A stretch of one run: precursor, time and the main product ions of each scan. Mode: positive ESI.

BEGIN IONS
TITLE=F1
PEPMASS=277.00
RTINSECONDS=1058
183.0394 999
END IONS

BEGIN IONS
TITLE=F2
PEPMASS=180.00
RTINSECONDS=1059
97.9402 999
END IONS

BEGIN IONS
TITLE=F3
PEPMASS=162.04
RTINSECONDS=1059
73.0283 999
116.0734 898
146.0952 312
70.0677 144
130.0610 131
146.0756 104
57.9342 77
72.0440 49
59.9310 44
57.9389 44
98.9617 29
END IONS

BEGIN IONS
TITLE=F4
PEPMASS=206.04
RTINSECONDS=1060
73.0280 999
123.0782 432
END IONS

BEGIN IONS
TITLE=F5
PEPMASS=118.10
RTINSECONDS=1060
58.0662 999
59.0724 330
59.9304 189
72.9379 146
61.9277 128
76.9344 69
71.9286 66
55.9388 42
76.9288 37
57.9356 32
END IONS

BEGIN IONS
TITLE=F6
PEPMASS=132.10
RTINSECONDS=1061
62.9288 999
103.9569 212
90.9062 183
61.9275 117
72.9339 42
END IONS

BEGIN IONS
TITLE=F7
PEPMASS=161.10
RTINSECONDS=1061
133.0649 999
105.0709 592
103.0593 293
77.0387 253
57.9340 220
78.0449 127
END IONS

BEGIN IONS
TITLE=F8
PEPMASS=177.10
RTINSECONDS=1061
135.9273 999
94.8998 529
149.0277 493
98.9671 201
91.0529 86
131.0841 77
65.0396 54
59.9303 52
121.0974 49
END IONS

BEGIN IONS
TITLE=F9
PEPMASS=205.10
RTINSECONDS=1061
123.0807 999
149.0207 792
187.1509 333
77.0381 214
END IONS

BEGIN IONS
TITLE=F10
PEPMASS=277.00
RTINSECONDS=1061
135.9257 999
105.0724 439
235.1732 329
121.1036 236
END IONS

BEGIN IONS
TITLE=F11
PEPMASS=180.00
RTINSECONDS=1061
73.0280 999
77.0425 684
END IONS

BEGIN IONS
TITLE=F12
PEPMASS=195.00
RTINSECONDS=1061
167.0701 999
95.0486 753
121.0287 645
77.0373 324
149.0598 265
163.0751 212
65.0392 128
125.0679 74
123.0805 73
91.0556 63
139.0414 58
93.0361 48
65.0335 40
133.0887 38
END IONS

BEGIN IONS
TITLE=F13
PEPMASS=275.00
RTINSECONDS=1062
257.2162 999
END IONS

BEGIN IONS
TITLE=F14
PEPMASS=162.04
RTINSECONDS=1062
73.0278 999
116.0688 360
146.0969 274
57.9361 161
99.9734 121
70.0647 101
72.0432 77
77.0395 27
END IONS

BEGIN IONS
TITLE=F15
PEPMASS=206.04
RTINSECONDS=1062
66.0450 999
73.0330 525
END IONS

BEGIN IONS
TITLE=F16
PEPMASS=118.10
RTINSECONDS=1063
58.0661 999
59.0728 285
76.9337 217
71.9282 150
55.9353 117
72.9365 112
72.9440 81
59.9297 68
98.9654 67
57.9341 57
61.9276 32
57.9382 31
89.9426 26
END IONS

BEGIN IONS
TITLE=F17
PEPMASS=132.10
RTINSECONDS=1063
62.9294 999
90.9006 211
103.9561 206
61.9294 91
END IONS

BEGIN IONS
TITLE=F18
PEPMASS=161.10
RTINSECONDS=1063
161.1011 999
146.0813 761
114.9617 675
133.0612 363
89.0366 149
END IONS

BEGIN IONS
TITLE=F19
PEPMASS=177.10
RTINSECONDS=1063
135.9273 999
94.8998 922
91.0556 295
100.9553 254
149.0399 247
149.0266 226
59.9301 209
159.0862 170
131.0846 116
121.1039 111
57.9352 103
93.0404 98
65.0371 54
END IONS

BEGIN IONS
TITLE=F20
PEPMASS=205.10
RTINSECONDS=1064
145.1041 999
123.0833 592
149.0253 579
73.0312 202
END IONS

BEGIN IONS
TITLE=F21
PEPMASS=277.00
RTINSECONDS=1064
277.1713 999
277.0884 588
277.1060 588
277.1290 353
277.0423 352
277.1938 118
END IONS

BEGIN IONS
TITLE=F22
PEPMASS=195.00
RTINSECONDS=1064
167.0687 999
95.0481 827
121.0305 629
77.0389 524
149.0600 496
163.0750 214
107.0861 172
93.0344 163
120.0568 121
136.0544 103
65.0362 100
79.0553 98
177.1730 29
END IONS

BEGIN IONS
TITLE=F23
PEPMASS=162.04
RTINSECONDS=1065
73.0298 999
116.0720 931
146.0967 268
147.1105 180
131.0743 169
72.0438 141
70.0688 124
57.9352 113
98.9636 92
58.9437 85
99.9705 74
END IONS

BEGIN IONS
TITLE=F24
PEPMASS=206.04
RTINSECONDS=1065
134.1004 999
END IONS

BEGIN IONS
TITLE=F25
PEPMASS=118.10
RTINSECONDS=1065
58.0653 999
59.0727 317
76.9336 275
59.9306 266
72.9385 179
71.9287 100
61.9279 69
89.9358 56
57.8896 34
99.9677 29
55.9340 22
END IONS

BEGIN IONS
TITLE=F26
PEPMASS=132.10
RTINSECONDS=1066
62.9294 999
103.9540 214
90.9096 137
61.9282 74
103.9635 63
END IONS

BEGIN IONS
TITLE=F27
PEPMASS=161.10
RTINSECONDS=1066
128.0678 999
118.0384 822
114.9541 541
84.9600 465
131.0570 433
146.0851 305
91.0598 241
105.0718 129
END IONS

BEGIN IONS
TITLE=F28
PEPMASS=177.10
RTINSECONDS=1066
149.0241 999
135.9224 786
94.8986 739
117.9380 261
135.9318 246
100.9605 242
77.0423 211
57.9338 206
59.9293 70
55.9347 67
93.0390 58
91.0551 57
END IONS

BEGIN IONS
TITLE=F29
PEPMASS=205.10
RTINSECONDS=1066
123.0807 999
131.0805 721
162.0867 344
149.0184 330
144.0670 216
79.0528 160
END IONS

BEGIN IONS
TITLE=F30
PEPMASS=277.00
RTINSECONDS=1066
235.1638 999
183.0375 330
135.9283 285
217.8610 240
END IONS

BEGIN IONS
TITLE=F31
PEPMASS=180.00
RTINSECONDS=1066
107.0860 999
END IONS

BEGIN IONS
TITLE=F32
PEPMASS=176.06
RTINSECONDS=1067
146.0948 999
END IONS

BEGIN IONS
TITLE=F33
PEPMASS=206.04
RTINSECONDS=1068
206.0999 999
END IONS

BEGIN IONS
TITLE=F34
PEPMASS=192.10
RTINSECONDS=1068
124.0719 999
END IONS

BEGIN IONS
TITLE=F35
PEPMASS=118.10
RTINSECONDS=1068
58.0655 999
59.0750 433
72.9364 176
76.9342 156
59.9303 104
71.9328 61
61.9277 56
72.0827 54
61.9345 37
END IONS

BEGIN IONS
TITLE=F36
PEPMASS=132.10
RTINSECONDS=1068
62.9293 999
103.9571 649
102.9548 201
90.9013 170
90.9415 109
61.9295 72
71.9294 26
51.0210 22
END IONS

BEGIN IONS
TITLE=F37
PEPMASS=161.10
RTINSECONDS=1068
161.0972 999
146.0838 963
128.0650 733
91.0560 309
84.9628 119
55.9368 48
END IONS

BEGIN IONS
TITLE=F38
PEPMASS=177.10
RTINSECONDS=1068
149.0237 999
94.8996 969
135.9288 598
121.0301 370
131.0841 321
159.1203 283
59.9305 260
65.0388 203
131.0897 193
126.9731 126
121.1103 62
79.0511 50
END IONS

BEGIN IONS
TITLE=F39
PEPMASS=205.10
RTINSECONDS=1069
149.0929 999
123.0763 605
105.0718 419
159.1248 344
END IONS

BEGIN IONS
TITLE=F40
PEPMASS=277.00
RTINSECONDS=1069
235.1693 999
129.8796 594
259.1151 210
133.0656 150
END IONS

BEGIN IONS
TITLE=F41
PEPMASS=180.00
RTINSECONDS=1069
73.0278 999
77.0441 513
138.9687 345
END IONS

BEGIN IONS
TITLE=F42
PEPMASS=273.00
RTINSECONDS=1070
56.0578 999
END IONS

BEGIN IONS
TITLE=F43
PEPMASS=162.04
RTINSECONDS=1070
73.0277 999
116.0724 574
70.0680 292
146.0957 215
58.9396 109
57.9334 90
144.0580 85
99.9680 71
134.0705 27
98.9636 24
92.0575 23
72.0462 20
END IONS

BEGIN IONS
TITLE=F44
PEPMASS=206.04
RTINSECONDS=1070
206.1141 999
END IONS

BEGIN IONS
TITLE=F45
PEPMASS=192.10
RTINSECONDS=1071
164.1097 999
END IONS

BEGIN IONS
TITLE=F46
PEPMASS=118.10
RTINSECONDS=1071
58.0651 999
59.0737 268
72.9371 208
61.9280 195
59.9333 118
76.9314 77
57.0541 36
71.9285 28
END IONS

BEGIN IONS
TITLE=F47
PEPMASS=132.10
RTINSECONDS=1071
62.9296 999
103.9572 165
102.9595 87
90.9039 81
61.9268 40
END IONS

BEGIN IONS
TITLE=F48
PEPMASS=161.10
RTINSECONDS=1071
161.0982 999
91.0553 911
146.0820 729
133.1017 309
118.0579 291
133.0639 232
117.0685 217
91.0661 192
73.9311 173
133.0745 155
117.0751 109
119.9558 73
END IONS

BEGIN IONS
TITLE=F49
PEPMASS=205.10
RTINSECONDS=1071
149.0231 999
123.0851 965
121.1049 563
93.0727 493
77.0423 269
81.0675 184
END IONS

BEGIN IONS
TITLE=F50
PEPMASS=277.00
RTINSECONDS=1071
277.1383 999
277.1677 714
277.1805 100
END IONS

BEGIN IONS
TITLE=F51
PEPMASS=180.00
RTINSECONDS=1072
180.1145 999
END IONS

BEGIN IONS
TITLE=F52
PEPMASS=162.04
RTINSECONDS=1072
73.0291 999
116.0680 732
70.0677 245
118.0710 180
146.0966 167
92.0576 106
115.9700 59
END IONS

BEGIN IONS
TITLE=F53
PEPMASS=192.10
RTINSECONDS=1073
108.0864 999
133.0624 739
136.1222 374
END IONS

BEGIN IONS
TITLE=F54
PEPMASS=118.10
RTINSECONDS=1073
58.0654 999
59.9312 221
59.0728 216
61.9276 145
76.9308 123
57.9369 51
55.9380 42
72.9404 38
71.9313 38
89.9375 32
END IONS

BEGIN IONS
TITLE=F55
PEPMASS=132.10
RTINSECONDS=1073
62.9293 999
103.9573 419
90.9053 113
73.9408 78
117.0632 59
90.9362 52
END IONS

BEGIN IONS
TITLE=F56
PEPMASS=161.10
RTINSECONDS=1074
117.0692 999
133.0642 949
161.1033 702
119.0840 499
146.0852 442
91.0485 392
115.0567 392
91.0572 358
77.0411 321
65.0408 221
128.0690 207
81.0714 82
END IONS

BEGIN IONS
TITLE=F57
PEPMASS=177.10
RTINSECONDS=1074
135.9256 999
149.0243 671
94.9021 585
100.9576 224
135.1203 222
93.0690 215
121.1003 193
59.9342 185
67.0553 156
117.0645 155
98.9632 127
159.0777 121
65.0378 77
65.0441 77
79.0545 72
77.0367 56
57.9328 49
51.0271 23
END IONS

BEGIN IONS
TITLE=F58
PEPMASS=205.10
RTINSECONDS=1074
123.0782 999
149.0227 679
135.1156 581
205.0982 319
81.0676 300
159.0768 280
121.0949 245
67.0552 91
END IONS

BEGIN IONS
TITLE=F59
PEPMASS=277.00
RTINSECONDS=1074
235.1674 999
END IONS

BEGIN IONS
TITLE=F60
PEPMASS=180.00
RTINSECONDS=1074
134.1033 999
162.0971 824
67.0534 706
51.0246 308
73.0281 276
END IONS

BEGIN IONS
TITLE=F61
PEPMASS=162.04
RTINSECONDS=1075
73.0283 999
116.0715 521
146.1009 331
99.9712 256
144.0889 154
57.9322 134
106.0674 132
115.9588 103
70.0625 82
72.0435 82
147.1053 78
130.0578 73
143.9678 38
88.0747 30
END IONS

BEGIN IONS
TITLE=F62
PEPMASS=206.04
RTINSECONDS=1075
124.0739 999
END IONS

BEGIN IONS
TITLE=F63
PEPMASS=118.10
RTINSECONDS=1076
58.0659 999
59.0746 241
76.9338 228
59.9300 201
72.9388 162
61.9271 116
55.9339 107
71.9332 71
61.9325 22
END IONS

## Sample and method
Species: Mus musculus
MS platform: ABI Sciex 5600 TripleTOF
Preparation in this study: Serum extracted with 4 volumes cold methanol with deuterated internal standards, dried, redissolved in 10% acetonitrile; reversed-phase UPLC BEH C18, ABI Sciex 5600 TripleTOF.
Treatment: none (chow diet)
Material: serum
Genotype: Ahr heterozygous (Ahr+/-)
Run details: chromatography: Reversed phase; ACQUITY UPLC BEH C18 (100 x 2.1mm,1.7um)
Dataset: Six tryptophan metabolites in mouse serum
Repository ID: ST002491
